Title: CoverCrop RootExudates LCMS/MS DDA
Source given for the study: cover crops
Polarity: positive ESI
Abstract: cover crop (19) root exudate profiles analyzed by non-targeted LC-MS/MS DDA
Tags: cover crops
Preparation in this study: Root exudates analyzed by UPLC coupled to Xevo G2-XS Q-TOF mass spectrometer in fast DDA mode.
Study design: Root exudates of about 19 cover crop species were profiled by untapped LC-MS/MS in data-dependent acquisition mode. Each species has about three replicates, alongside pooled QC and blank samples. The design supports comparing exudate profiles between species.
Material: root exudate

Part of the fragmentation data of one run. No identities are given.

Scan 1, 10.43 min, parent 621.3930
593.6768 999
393.1946 576
370.2084 430
517.3411 407
486.7766 353
443.2504 338
520.1937 331
547.3344 331
397.2003 315
564.8396 315
604.3720 315
318.1938 307
558.8371 300
485.2984 292
159.1178 284
408.2609 277
545.3576 269
398.1432 261

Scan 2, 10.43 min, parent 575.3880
447.3242 999
544.2603 946
127.0439 771
302.0862 754
518.2911 754
268.2276 683
479.9647 683
440.3165 666
251.1216 648
272.9117 631
516.3083 631
431.1360 613
320.7069 578
281.1385 561
457.1276 561
149.0946 543
283.1101 543
310.0063 543

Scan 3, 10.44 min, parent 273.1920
244.1175 999
180.0853 877
55.0612 710
105.0728 566
153.0657 522
205.1021 500
181.0942 493
246.1970 488
146.0965 444
206.0951 400
181.0765 366
206.1073 333
131.0882 322
190.9822 322
157.0809 311
196.1158 311
215.0887 311
259.1413 300

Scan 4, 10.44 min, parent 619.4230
619.4208 999
391.2616 104
584.8491 91
365.2026 65
517.2412 65
589.4064 62
463.2758 57
473.2808 56
503.2780 53
386.2821 50
167.1064 49
323.1849 49
578.2814 49
449.2615 44
277.0955 42
559.3710 41
481.7741 40
101.0557 39

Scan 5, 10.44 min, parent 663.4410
506.8023 999
617.3669 792
399.2128 745
395.1882 641
293.1782 556
647.3934 481
478.2524 424
249.0546 396
654.8462 377
625.3222 339
641.3819 330
543.2188 311
592.9667 311
434.2072 292
511.2652 283
590.3597 273
606.4214 273
542.8537 264

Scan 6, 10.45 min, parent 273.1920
71.0852 999
106.0893 884
121.1008 835
190.0877 819
206.0961 803
233.1448 787
259.1357 688
129.0868 671
119.0858 557
191.0036 491
217.1635 475
243.1168 475
150.0864 393
181.0900 393
199.1461 393
107.0764 360
135.0828 360
245.1454 360

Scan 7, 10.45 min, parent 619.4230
619.4171 999
477.8254 74
297.1666 66
576.4296 55
277.2172 54
413.8509 51
305.2310 50
238.1571 49
165.1209 45
548.4551 45
561.3754 44
359.2374 43
602.4100 43
293.1226 42
364.8040 42
337.1838 41
270.2119 39
470.3367 39

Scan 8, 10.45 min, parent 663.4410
654.9244 999
646.4246 873
556.3500 609
555.6614 505
113.1229 494
310.2337 482
443.7698 425
589.3376 425
163.1118 414
375.2499 391
565.8463 368
483.2712 356
606.8218 356
537.3212 345
116.1143 333
360.2476 333
385.2240 333
365.1594 322

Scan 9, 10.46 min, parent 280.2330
95.0861 999
109.1025 654
201.0529 405
107.0880 372
81.0694 372
91.0543 343
121.1027 313
202.0465 310
119.0883 284
133.1035 267
202.0579 237
147.1157 215
97.1037 188
161.1359 155
83.0859 153
119.0828 145
135.1219 140
97.0652 120

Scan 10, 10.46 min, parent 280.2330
95.0855 999
202.0506 567
109.0995 527
81.0699 410
105.0680 382
121.1017 361
123.1184 340
93.0728 339
97.1022 331
109.1066 326
107.0892 314
83.0865 269
119.0842 262
119.0897 241
79.0574 220
69.0695 197
95.0935 194
133.1010 189

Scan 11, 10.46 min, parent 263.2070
119.0850 999
95.0856 918
234.1305 881
81.0702 830
109.0999 772
93.0714 677
123.1137 612
107.0840 495
91.0577 466
92.0628 437
133.0987 437
205.0918 357
152.1211 350
79.0525 335
119.0509 335
219.1189 328
185.0911 284
207.1218 277

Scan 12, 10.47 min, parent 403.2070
139.0043 999
129.0168 733
185.0785 375
129.0239 338
185.0900 278
111.0122 244
386.2686 170
363.1847 129
157.0116 93
210.1381 68
157.0188 58
367.4056 49
341.2236 48
182.1282 46
123.1159 38
135.1039 37
247.8742 37
140.0738 36

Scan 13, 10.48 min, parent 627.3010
367.2150 999
417.2118 999
592.3805 936
510.3208 904
539.4327 904
545.3601 888
429.2675 769
361.3015 761
553.8796 746
97.0678 730
509.3451 730
179.1138 698
362.2838 666
610.2194 619
415.2624 571
417.3005 555
278.1830 523
385.1805 492

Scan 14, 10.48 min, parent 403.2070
139.0045 999
185.0868 861
129.0210 816
386.2642 390
139.0112 284
129.0112 227
274.2277 220
111.0132 217
272.0776 214
157.0152 164
386.2875 155
276.1885 123
358.2740 111
130.0194 108
218.1169 97
262.8381 97
285.1801 97
184.1436 94

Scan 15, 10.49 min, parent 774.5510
101.0613 999
774.5582 329
217.1482 194
159.1053 129
217.1410 90
587.0963 87
281.2189 82
706.4297 61
215.1741 51
695.3753 49
764.4146 47
159.0955 46
691.3261 45
251.1975 44
588.9134 44
632.3621 44
414.2626 38
765.4203 38

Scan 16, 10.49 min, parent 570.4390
133.0835 999
371.2288 737
303.1655 547
177.1173 504
388.2614 309
542.4195 304
89.0613 285
553.4603 266
117.0926 252
362.7963 242
488.9633 228
358.1793 223
69.0345 195
531.2582 185
554.4351 176
570.4370 176
539.3137 166
333.1927 162

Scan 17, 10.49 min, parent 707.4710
331.2383 999
627.4563 807
648.4409 794
609.4156 627
593.2742 602
699.9192 563
556.2800 551
423.2179 512
459.2416 493
385.1760 486
589.6044 474
653.4649 474
404.2354 461
543.3470 435
442.2625 423
668.3775 423
512.1333 410
387.2386 397

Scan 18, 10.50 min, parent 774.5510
101.0620 999
217.1468 375
774.5536 312
275.1945 115
159.0981 109
499.3118 100
102.0631 87
175.1364 67
759.5617 66
726.3448 60
748.9473 53
407.2982 50
161.1133 47
531.2736 47
636.8567 47
303.2325 43
564.3224 43
680.8389 42

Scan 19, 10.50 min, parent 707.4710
690.3845 999
135.0895 606
552.2837 606
544.2931 582
680.4218 571
376.2469 547
385.1676 547
419.1671 535
270.8014 500
552.2455 476
360.2603 416
379.1340 404
490.9594 369
273.9893 357
368.1198 357
506.2841 357
672.3879 357
600.6805 345

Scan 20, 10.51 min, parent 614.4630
133.0884 999
177.1124 434
597.4424 379
134.0945 295
554.5484 295
431.2180 274
415.2452 253
217.1285 240
127.1507 228
415.2646 219
474.2620 207
163.1284 198
184.0766 181
614.4601 181
597.3779 177
547.2246 169
89.0586 164
534.5923 160

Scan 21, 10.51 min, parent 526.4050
177.1188 999
71.0875 731
290.9775 543
327.1971 485
275.7978 434
446.2869 384
468.2917 376
452.2538 355
279.2406 318
133.0818 309
216.1611 304
123.0886 297
147.1264 297
133.0909 290
371.2320 282
403.2719 275
424.0662 275
323.2457 261

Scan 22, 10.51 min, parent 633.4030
633.3944 999
471.5403 110
615.3704 80
325.2126 77
518.7695 69
296.1962 67
293.0547 64
267.1072 62
616.3315 60
431.1197 59
483.7880 59
504.2973 57
170.0896 56
185.1223 56
379.2481 56
547.4086 56
575.4112 56
576.8578 54

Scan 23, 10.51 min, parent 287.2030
196.1165 999
119.0856 243
91.0541 189
88.0783 123
81.0773 71
97.1068 60
188.1266 60
242.0841 58
229.2040 55
225.8701 49
95.0849 43
97.1023 40
231.1129 40
239.0239 40
92.0579 38
83.0852 37
123.0784 37
247.2038 37

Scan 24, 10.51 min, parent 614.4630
133.0849 999
133.0898 455
614.4594 416
177.1100 412
485.2952 307
305.9121 297
428.0728 279
523.7083 266
177.1230 258
99.1264 248
371.2468 239
597.4537 239
596.4286 222
315.2990 208
180.1545 186
97.0704 173
197.1034 173
337.2495 168

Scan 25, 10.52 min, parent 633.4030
495.3551 999
615.3264 769
238.1879 743
536.4377 702
518.3535 634
588.3832 608
244.1757 580
335.2231 540
213.0198 527
217.1091 527
592.1592 513
536.3258 486
616.4014 472
443.7285 459
552.2786 446
191.1083 419
420.2783 419
297.1909 405

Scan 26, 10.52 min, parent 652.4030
511.3979 999
512.4039 417
199.1297 67
255.1575 66
511.4262 64
405.2310 63
376.3256 43
634.4758 40
273.1843 39
255.1764 32

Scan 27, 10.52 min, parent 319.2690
109.1047 999
95.0871 505
81.0716 442
279.0974 362
121.0996 275
83.0870 257
280.0739 223
97.1069 198
148.0807 168
67.0600 164
135.0760 164
208.1622 143
67.0528 139
97.0510 139
234.1270 139
302.2022 139
96.0903 130
105.0776 126

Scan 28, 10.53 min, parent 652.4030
511.4024 999
512.4040 338
199.1317 111
652.4012 107
255.1570 44
239.2380 32
273.1764 30

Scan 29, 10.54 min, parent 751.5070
751.5182 999
691.3726 36
737.0884 21
582.3787 20
601.7993 19
659.4184 18
653.3469 14
279.1018 14
363.1576 13
464.1498 12
693.8000 12
312.2285 12
547.3698 12
679.1965 12
152.0665 11
667.3863 11
268.1330 11
175.1326 10

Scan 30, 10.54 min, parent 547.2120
339.1515 999
459.3498 843
484.3441 791
417.0663 778
333.2310 752
460.7824 752
195.1453 648
279.1628 610
221.1698 583
476.8748 583
507.3042 583
409.3448 493
179.1108 467
179.0049 454
487.3620 454
446.2558 428
355.1605 415
475.7686 415

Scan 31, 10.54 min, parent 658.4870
658.4968 999
221.1436 744
133.0813 735
133.0913 691
641.5058 668
177.1149 541
573.3024 443
89.0600 437
371.2236 332
315.2908 311
333.2043 295
375.2607 289
139.0131 277
397.2408 271
309.1940 264
599.3490 259
113.1001 246
239.1026 246

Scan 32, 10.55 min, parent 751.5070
751.5175 999
382.9891 18
175.1131 17
453.2923 16
258.1487 16
287.1559 16
706.3704 16
302.1709 14
732.7252 14
735.3546 14
615.0013 13
730.4435 13
573.8197 13
498.4306 13
733.5600 13
733.3915 12
631.8008 11
715.2675 11

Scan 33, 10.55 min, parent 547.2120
489.3388 999
339.1509 917
326.2332 546
177.0234 536
207.1064 525
459.2855 484
530.3563 464
334.2007 381
345.7187 381
365.1819 381
371.4063 381
281.1742 350
389.2067 340
487.3449 340
265.1801 319
335.2260 319
394.1997 319
295.1337 309

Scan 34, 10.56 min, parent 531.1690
115.0821 999
443.3276 708
471.3119 568
411.3112 553
59.0548 494
485.3218 485
351.2152 436
498.3249 388
295.2596 369
321.2207 359
345.1280 339

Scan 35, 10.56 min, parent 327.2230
211.1096 999
142.1415 818
111.1188 799
194.1033 672
203.1435 672
258.1604 599
299.2353 581
215.1070 563
171.1229 545
131.0910 509
227.1135 509
257.1344 509
130.0813 472
160.0758 472
160.9086 472
199.0319 472
89.0594 436
108.9930 436

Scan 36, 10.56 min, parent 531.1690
414.7099 999
441.4509 615
473.3246 572
432.7446 530
495.3786 530
315.1887 487
513.1230 487
473.3038 422
487.4140 376
411.3063 367

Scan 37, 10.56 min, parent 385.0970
345.2249 999
89.0650 362
145.0691 343
128.1127 325
158.0992 300
357.2220 268
304.2046 212
303.2116 193
165.0937 181
270.1513 162
317.1905 162
143.0815 156
151.0705 156
217.1101 156
286.8688 150
315.2109 150
368.2355 150
122.0936 144

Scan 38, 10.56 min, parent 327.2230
267.1342 999
175.8689 753
105.0681 648
287.2577 508
259.1472 491
162.0904 456
160.9576 438
184.0882 438
148.0605 421
229.1343 421
136.0926 403
311.1862 403
197.1117 386
245.8690 386
267.9951 386
281.1280 368
286.1103 368
310.2499 368

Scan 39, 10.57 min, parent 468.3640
89.0619 999
386.1798 432
386.1913 394
133.0949 294
133.0840 270
177.1133 270
213.2236 228
387.1780 226
305.1731 186
191.1354 161
432.3194 161
244.2241 151
221.1366 137
283.1111 137
134.0948 133
169.1979 133
382.1972 130
150.0919 126

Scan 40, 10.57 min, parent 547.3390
547.3450 999
489.3206 125
431.3098 123
355.1999 118
123.0405 112
420.2589 92
479.2665 84
431.7604 80
391.2010 78
449.2916 78
488.3886 74
266.1830 72
511.2970 72
163.1069 67
520.4049 67
489.2583 65
367.1965 63
310.2459 61

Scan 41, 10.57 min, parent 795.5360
795.5458 999
760.0363 54
539.3015 25
778.4775 24
710.4023 22
790.0995 22
777.4854 21
715.4023 20
591.3846 18
222.9860 17
571.2675 16
571.3798 15
594.8383 15
790.4670 15
456.2832 15
363.2805 14
608.2608 14
636.3862 14

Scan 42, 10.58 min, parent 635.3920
541.3401 999
109.0707 881
617.3738 697
385.1859 644
402.1180 605
554.2758 605
454.2311 539
618.4133 526
254.1497 512
464.7932 512
482.3467 512
155.1091 500
295.1674 486
441.3229 460
131.1147 447
564.0936 447
346.2068 434
471.2353 434

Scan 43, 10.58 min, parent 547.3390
420.2311 999
467.9199 835
505.3470 809
487.3021 658
251.1243 645
322.1838 645
263.1331 632
527.3155 620
427.3287 584
179.1486 531
252.1252 506
147.0825 468
488.2946 468
405.1849 455
421.2756 455
395.6890 443
159.0346 417
450.2733 417

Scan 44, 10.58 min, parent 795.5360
795.5469 999
528.4977 50
659.3775 49
667.3785 41
579.2880 36
496.2917 35
455.2514 32
775.9504 28
641.6996 28
690.3516 22
165.0919 21
611.2329 21
569.2592 18
607.3879 18
659.3477 17
253.1469 17
591.2890 17
198.1101 16

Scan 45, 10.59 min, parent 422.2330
322.2716 999
179.9980 336
239.9738 290
328.7552 211
254.1165 174
158.1086 162
318.1808 148
404.2537 137
341.1302 131
100.0419 125
299.0237 122
404.2294 122
336.1095 114
98.0283 108
163.1167 105
324.2897 105
159.1178 102
283.1909 98

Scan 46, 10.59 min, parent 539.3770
133.0880 999
539.3716 907
276.1373 486
499.3023 373
401.1537 356
137.1015 349
371.1576 328
498.3199 315
348.2604 301
265.1439 287
443.2312 274
89.0563 267
89.0647 219
276.2151 219
361.2201 192
412.2589 192
482.3644 192
416.2148 185

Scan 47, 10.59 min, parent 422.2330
322.2784 999
323.2874 341
405.2519 333
404.2478 258
179.9978 225
405.1923 216
322.2625 202
71.0871 191
294.2800 162
98.0220 155
265.9280 130
123.1277 119
340.1808 116
404.2778 116
324.2885 114
320.1484 111
147.1219 108
168.1447 97

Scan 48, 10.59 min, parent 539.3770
368.9944 999
481.2934 999
522.3376 986
312.1743 876
417.2361 698
539.3828 630
462.2986 616
498.2827 616
89.0577 589
294.1526 575
83.0568 561
522.3131 534
456.2522 506
248.1273 479
362.8138 479
490.7181 452
298.2718 438
453.3231 438

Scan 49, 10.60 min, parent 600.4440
133.0889 999
257.2485 518
352.2168 426
367.1601 394
591.8595 372
177.1084 353
89.0578 288
221.1370 275
264.1761 262
478.1824 239
407.1049 230
600.4491 217
306.2143 208
167.0708 195
583.4691 195
263.1565 190
478.1603 186
253.0214 168

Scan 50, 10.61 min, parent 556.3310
133.0882 999
371.2268 556
177.1112 507
471.8780 507
315.1832 427
237.1116 420
89.0611 391
257.2528 362
169.1489 326
539.5475 318
89.0667 304
495.2841 304
385.2342 275
462.6543 275
151.1239 261
416.2547 253
133.0971 239
351.1687 239

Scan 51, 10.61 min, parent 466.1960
385.1810 999
384.2487 486
224.9423 191
385.2511 182
224.9537 150
189.0655 90
137.0946 61
435.2606 60
340.2613 55
407.2627 53
448.3788 49
97.0684 47
114.0528 46
333.0052 46
449.3185 44
114.0369 42
323.2912 41
155.1136 38

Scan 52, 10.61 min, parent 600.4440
89.0579 999
478.1800 947
591.8759 528
583.4038 494
133.0898 483
133.0819 430
179.1183 364
491.2809 357
541.3464 357
513.3435 350
123.0836 321
386.2787 314
352.2341 307
476.2601 300
177.1128 285
465.3474 278
221.1376 264
352.2110 264

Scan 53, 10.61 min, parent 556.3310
133.0877 999
349.2318 730
166.0920 387
181.1244 387
353.1613 362
351.2383 353
538.1536 353
251.1790 345
462.5526 345
378.2439 328
265.1510 320
182.1628 311
171.1177 294
358.2024 294
400.2475 294
349.2438 281
371.2330 278
539.3300 278

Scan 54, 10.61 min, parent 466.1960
385.1776 999
384.2480 499
224.9450 346
384.2606 177
425.2346 110
383.1699 108
385.2655 86
95.0854 84
350.3026 82
224.9599 77
184.1012 67
448.2615 65
123.1241 62
109.1020 56
340.2498 52
172.0357 51
387.7975 43
312.1676 40

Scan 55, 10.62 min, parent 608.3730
467.3742 999
468.3729 203
155.1077 54
608.3671 43
590.3848 36

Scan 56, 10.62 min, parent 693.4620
447.2073 999
456.7356 884
304.9903 851
653.2062 819
552.3398 802
576.3143 753
675.4919 705
255.1794 688
521.2966 655
648.3510 622
546.8054 606
676.4034 589
402.2580 541
463.7147 524
540.8400 508
277.2219 491
480.2795 491
371.2169 475

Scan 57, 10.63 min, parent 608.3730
467.3746 999
468.3789 389
608.3806 129
590.3830 72
109.1007 45
467.4041 31

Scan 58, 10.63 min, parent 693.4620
693.4664 999
388.2062 193
479.3119 170
137.1429 115
366.3167 105
634.3511 88
514.2485 85
135.1035 70
652.1671 68
367.1901 62
552.3828 62
611.9487 62
389.2185 56
359.2484 55
123.0805 49
401.2160 46
640.4437 46
316.1252 45

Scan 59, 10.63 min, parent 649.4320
355.2454 999
632.9193 838
640.3303 505
333.1651 494
171.1137 451
288.2505 430
424.2963 430
220.1074 408
329.1567 408
267.0927 365
563.1182 365
140.0433 344
636.9276 344
561.8525 333
407.2460 322
457.1888 322
468.2961 322
521.3386 312

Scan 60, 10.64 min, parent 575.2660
317.2131 999
455.3245 908
455.3542 702
